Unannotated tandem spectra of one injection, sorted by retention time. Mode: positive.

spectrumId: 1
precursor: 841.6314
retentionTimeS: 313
peak,mz,I(rel)
1,135.1167,58
2,215.1745,58
3,278.1690,31
4,321.2576,86
5,339.2327,43
6,339.2673,150
7,340.2624,62
8,356.2954,318
9,357.2759,58
10,357.3033,77
11,374.3038,67
12,391.2437,129
13,392.3202,33
14,414.1847,37
15,414.2973,999
16,415.3016,345
17,416.3068,94
18,432.3063,138
19,433.2929,45
20,433.3196,58
21,450.3068,55
22,472.3061,53
//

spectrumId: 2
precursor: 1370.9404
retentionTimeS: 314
peak,mz,I(rel)
1,414.2971,217
2,415.3020,87
3,432.3094,191
4,433.3126,88
5,450.3198,605
6,451.3226,262
7,452.3278,65
8,472.3018,999
9,473.3047,300
10,474.3082,46
11,899.6378,54
12,900.6459,55
13,921.6196,310
14,922.6262,179
15,923.6270,62
16,937.5869,107
17,938.5870,70
//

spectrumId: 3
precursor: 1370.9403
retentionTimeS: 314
peak,mz,I(rel)
1,414.2986,197
2,415.3011,72
3,432.3074,164
4,433.3092,65
5,450.3192,570
6,451.3243,216
7,452.3225,45
8,472.3018,999
9,473.3060,300
10,474.3051,53
11,899.6262,35
12,900.6354,43
13,921.6194,321
14,922.6267,178
15,923.6204,55
16,937.5805,105
17,938.5961,59
//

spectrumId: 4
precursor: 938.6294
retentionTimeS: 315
peak,mz,I(rel)
1,339.2691,40
2,413.3009,50
3,414.2987,452
4,415.3015,121
5,432.3076,113
6,433.3105,42
7,471.2973,35
8,472.3018,999
9,473.3076,331
10,474.3143,53
11,486.3188,378
12,487.3200,172
13,488.2699,145
14,489.3168,741
15,490.3197,159
16,491.3303,54
17,506.2743,88
//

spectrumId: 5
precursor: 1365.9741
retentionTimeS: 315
peak,mz,I(rel)
1,414.2993,273
2,415.3017,95
3,432.3082,315
4,433.3131,91
5,450.3192,999
6,451.3231,314
7,452.3252,71
8,464.3355,110
9,465.3329,35
10,472.3021,299
11,473.3033,34
12,899.6348,117
13,900.6387,71
14,921.6240,100
15,937.5851,88
16,938.5923,55
//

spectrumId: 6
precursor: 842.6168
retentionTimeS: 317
peak,mz,I(rel)
1,339.2663,112
2,340.2686,35
3,414.2992,999
4,415.3022,333
5,416.3023,43
6,432.3084,152
7,433.3068,44
8,450.3169,71
9,451.3228,34
//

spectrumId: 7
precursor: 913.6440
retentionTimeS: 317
peak,mz,I(rel)
1,321.2573,32
2,339.2652,143
3,340.2700,36
4,414.2986,910
5,415.2998,195
6,428.3131,999
7,429.3175,274
8,430.3187,44
9,432.3084,237
10,433.3152,55
11,446.3239,257
12,447.3268,66
13,450.3179,215
14,451.3231,43
15,464.3354,201
16,465.3378,68
//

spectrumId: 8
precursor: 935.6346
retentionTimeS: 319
peak,mz,I(rel)
1,414.2994,69
2,472.3021,586
3,473.3073,170
4,474.3058,32
5,486.3173,999
6,487.3201,305
7,488.3217,51
//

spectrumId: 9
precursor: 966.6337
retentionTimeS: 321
peak,mz,I(rel)
1,339.2677,62
2,414.2978,999
3,415.3020,306
4,416.3042,45
5,432.3083,297
6,433.3123,80
7,450.3194,212
8,451.3233,64
9,472.3004,33
//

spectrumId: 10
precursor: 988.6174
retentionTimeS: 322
peak,mz,I(rel)
1,383.3275,111
2,384.3322,37
3,414.2982,213
4,415.3015,87
5,432.3031,44
6,441.3319,149
7,442.3384,41
8,450.3103,44
9,454.2882,48
10,472.3021,999
11,473.3060,350
12,474.3083,73
13,481.2972,49
//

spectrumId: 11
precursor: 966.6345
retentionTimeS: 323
peak,mz,I(rel)
1,339.2676,67
2,414.2978,999
3,415.3030,307
4,416.3063,38
5,432.3070,255
6,433.3098,68
7,450.3193,218
8,451.3270,56
9,472.3009,57
10,517.3118,42
//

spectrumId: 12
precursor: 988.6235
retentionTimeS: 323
peak,mz,I(rel)
1,339.2606,59
2,365.3163,31
3,383.3317,120
4,414.2994,313
5,415.2921,139
6,432.3069,79
7,433.3155,34
8,441.3304,206
9,442.3347,43
10,450.3187,96
11,451.3273,33
12,454.2865,36
13,472.3020,999
14,473.3051,297
15,474.3105,49
16,481.2969,51
//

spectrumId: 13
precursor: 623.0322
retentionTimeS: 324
peak,mz,I(rel)
1,125.9913,66
2,204.9739,48
3,247.9360,48
4,269.9369,54
5,287.9459,59
6,289.9434,65
7,291.9424,54
8,311.9465,46
9,331.9534,163
10,333.9454,57
11,351.9582,103
12,352.9499,46
13,353.9512,75
14,373.9652,44
15,393.9718,283
16,395.9728,55
17,413.9759,161
18,415.9731,163
19,455.9882,188
20,457.9846,75
21,475.9944,286
22,477.9875,402
23,478.9956,57
24,540.0068,999
25,541.0062,93
26,558.0170,356
27,559.0165,46
28,623.0336,956
//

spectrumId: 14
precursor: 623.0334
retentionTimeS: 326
peak,mz,I(rel)
1,125.9929,42
2,168.0015,45
3,255.2097,132
4,287.9465,70
5,289.9393,83
6,290.9285,41
7,291.9332,54
8,292.9282,46
9,329.9602,53
10,331.9485,153
11,333.9550,56
12,351.9594,107
13,353.9546,46
14,373.9668,43
15,393.9700,249
16,395.9635,55
17,413.9739,168
18,415.9708,126
19,455.9883,241
20,457.9778,75
21,475.9906,232
22,477.9903,330
23,478.9830,46
24,540.0042,999
25,541.0117,144
26,558.0158,363
27,559.0223,45
28,623.0320,900
//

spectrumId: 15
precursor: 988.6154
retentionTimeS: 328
peak,mz,I(rel)
1,339.2676,69
2,414.2984,999
3,415.3037,257
4,416.3081,44
5,432.3117,165
6,433.3148,49
7,441.3380,41
8,450.3199,116
9,451.3241,40
10,459.3379,61
11,472.3022,161
12,473.3049,47
//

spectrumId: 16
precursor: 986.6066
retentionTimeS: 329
peak,mz,I(rel)
1,339.2650,83
2,414.2975,999
3,415.3021,357
4,416.3055,61
5,432.3095,209
6,433.3159,70
7,441.3297,30
8,450.3215,128
9,451.3233,48
10,459.3451,55
11,472.2980,140
12,473.3032,39
//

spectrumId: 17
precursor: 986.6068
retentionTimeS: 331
peak,mz,I(rel)
1,321.2563,33
2,339.2664,98
3,414.2998,999
4,415.3001,283
5,432.3114,242
6,433.3134,86
7,441.3308,67
8,442.3411,32
9,450.3212,148
10,451.3183,41
11,454.2955,45
12,459.3416,93
13,472.3043,212
14,473.2854,63
15,473.3175,67
16,481.2421,44
17,494.2673,50
18,540.2703,32
19,540.3111,61
//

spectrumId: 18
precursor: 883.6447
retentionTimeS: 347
peak,mz,I(rel)
1,323.2708,33
2,339.2692,84
3,341.2845,46
4,397.3083,49
5,414.2986,999
6,415.3032,319
7,416.3145,344
8,417.3148,81
9,432.3073,179
10,433.3149,46
11,434.3250,69
12,443.3121,30
13,450.3189,112
14,451.3225,33
//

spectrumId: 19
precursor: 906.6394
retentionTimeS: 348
peak,mz,I(rel)
1,341.2828,52
2,397.3022,42
3,414.2963,55
4,415.3219,48
5,416.3128,214
6,417.3096,38
7,456.3134,40
8,471.3047,81
9,472.3019,999
10,473.3145,517
11,474.3241,128
//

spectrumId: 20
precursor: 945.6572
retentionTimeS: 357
peak,mz,I(rel)
1,104.1071,102
2,184.0719,358
3,472.2935,32
4,478.3297,63
5,496.3390,999
6,497.3405,272
7,498.3389,48
8,518.3184,34
//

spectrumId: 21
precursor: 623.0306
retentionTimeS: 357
peak,mz,I(rel)
1,140.0696,88
2,151.0795,68
3,288.9404,35
4,289.9409,50
5,290.9276,46
6,291.9328,53
7,331.9518,58
8,333.9477,44
9,349.9633,38
10,351.9540,74
11,352.9487,60
12,371.9593,37
13,373.9586,41
14,391.9741,40
15,393.9684,216
16,413.9760,187
17,415.9710,180
18,455.9854,197
19,457.9724,53
20,475.9917,268
21,477.9890,444
22,478.9556,37
23,479.0011,50
24,519.9940,41
25,540.0067,999
26,541.0039,90
27,558.0165,309
28,623.0321,947
//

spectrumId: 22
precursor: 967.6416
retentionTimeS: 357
peak,mz,I(rel)
1,104.1080,272
2,184.0716,69
3,459.2481,322
4,460.2503,72
5,496.3445,43
6,509.3195,99
7,518.3232,999
8,519.2471,45
9,519.3272,317
//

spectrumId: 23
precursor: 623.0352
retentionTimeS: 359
peak,mz,I(rel)
1,140.0681,49
2,274.9369,40
3,287.9458,43
4,289.9440,74
5,290.9274,43
6,331.9474,94
7,333.9478,50
8,349.9686,46
9,351.9579,94
10,353.9550,57
11,371.9629,48
12,373.9560,45
13,391.9774,45
14,393.9667,182
15,395.9584,64
16,413.9766,110
17,415.9716,146
18,416.9562,44
19,455.9882,229
20,457.9797,53
21,475.9945,261
22,477.9919,457
23,540.0071,999
24,541.0068,98
25,558.0198,304
26,559.0198,46
27,602.0266,46
28,623.0317,930
//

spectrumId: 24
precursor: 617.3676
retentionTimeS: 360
peak,mz,I(rel)
1,105.0718,283
2,119.0867,251
3,121.1040,175
4,125.9929,316
5,133.1048,166
6,147.1166,222
7,149.1314,499
8,175.1508,551
9,177.1625,438
10,187.1495,551
11,188.1518,362
12,189.1661,999
13,191.1405,214
14,191.1765,450
15,201.1619,629
16,203.1776,743
17,205.1585,549
18,205.1935,228
19,289.9474,202
20,393.9707,225
21,395.3356,654
22,423.3259,174
23,475.9995,268
24,477.9899,330
25,494.2805,239
26,539.9761,214
27,540.0125,423
28,558.0154,246
//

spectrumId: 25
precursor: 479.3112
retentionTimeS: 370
peak,mz,I(rel)
1,105.0714,53
2,109.1046,27
3,143.0752,30
4,162.0046,24
5,184.0714,70
6,201.1640,26
7,203.1469,23
8,207.1705,24
9,215.1797,39
10,233.1821,26
11,245.1893,24
12,255.2072,24
13,271.9200,23
14,289.2083,25
15,308.2787,64
16,339.2650,46
17,443.2989,24
18,477.2948,44
19,479.3112,999
//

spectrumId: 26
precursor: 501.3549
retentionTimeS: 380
peak,mz,I(rel)
1,121.1002,51
2,127.0108,73
3,147.0733,54
4,149.1256,61
5,176.9956,54
6,184.0721,107
7,189.1747,72
8,225.1498,61
9,232.9918,51
10,264.2722,82
11,315.1456,56
12,322.2410,49
13,332.9291,52
14,341.3105,81
15,457.2513,51
16,461.2557,282
17,498.3457,126
18,499.3402,165
19,501.3572,999
//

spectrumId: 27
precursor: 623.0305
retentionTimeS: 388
peak,mz,I(rel)
1,125.9943,58
2,184.0723,46
3,287.9400,45
4,289.9435,67
5,290.9267,58
6,291.9412,43
7,292.9259,43
8,329.9585,57
9,331.9561,101
10,333.9492,48
11,349.9700,46
12,351.9580,96
13,353.9612,58
14,393.9712,235
15,394.9719,41
16,395.9685,40
17,413.9768,211
18,415.9728,131
19,455.9902,224
20,457.9840,65
21,475.9895,222
22,477.9872,395
23,478.9904,65
24,540.0079,999
25,541.0065,122
26,558.0175,371
27,559.0096,39
28,623.0322,993
//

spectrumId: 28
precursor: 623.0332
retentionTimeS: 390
peak,mz,I(rel)
1,269.9387,51
2,287.9539,43
3,289.9433,60
4,290.9308,51
5,291.9422,52
6,329.9614,46
7,331.9512,127
8,333.9501,53
9,349.9563,42
10,351.9580,66
11,352.9438,41
12,353.9542,58
13,373.9673,49
14,393.9679,181
15,413.9744,151
16,415.9255,46
17,415.9687,130
18,455.9847,183
19,457.9789,57
20,475.9904,204
21,477.9845,331
22,479.0002,41
23,493.9967,44
24,540.0093,839
25,541.0108,116
26,558.0204,373
27,559.0272,73
28,623.0325,999
//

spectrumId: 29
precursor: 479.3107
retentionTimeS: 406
peak,mz,I(rel)
1,165.0913,57
2,173.0927,19
3,175.1551,20
4,177.0888,23
5,179.1720,18
6,184.0767,23
7,251.1216,20
8,470.2981,19
9,472.2733,19
10,477.2849,24
11,479.3087,999
//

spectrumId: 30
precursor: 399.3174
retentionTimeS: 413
peak,mz,I(rel)
1,98.9892,451
2,109.1005,379
3,121.1030,999
4,123.1157,405
5,124.9971,343
6,127.1055,358
7,147.1170,379
8,155.0867,435
9,159.1119,558
10,161.1274,661
11,163.1472,348
12,173.1321,906
13,184.0720,814
14,194.9447,364
15,199.0737,707
16,235.1822,358
17,255.2036,425
18,256.0120,712
19,261.2191,374
20,264.2616,394
21,298.1526,369
22,311.2778,763
23,311.3095,794
24,313.2715,415
//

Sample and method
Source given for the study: animalia
Instrument: maXis
Preparation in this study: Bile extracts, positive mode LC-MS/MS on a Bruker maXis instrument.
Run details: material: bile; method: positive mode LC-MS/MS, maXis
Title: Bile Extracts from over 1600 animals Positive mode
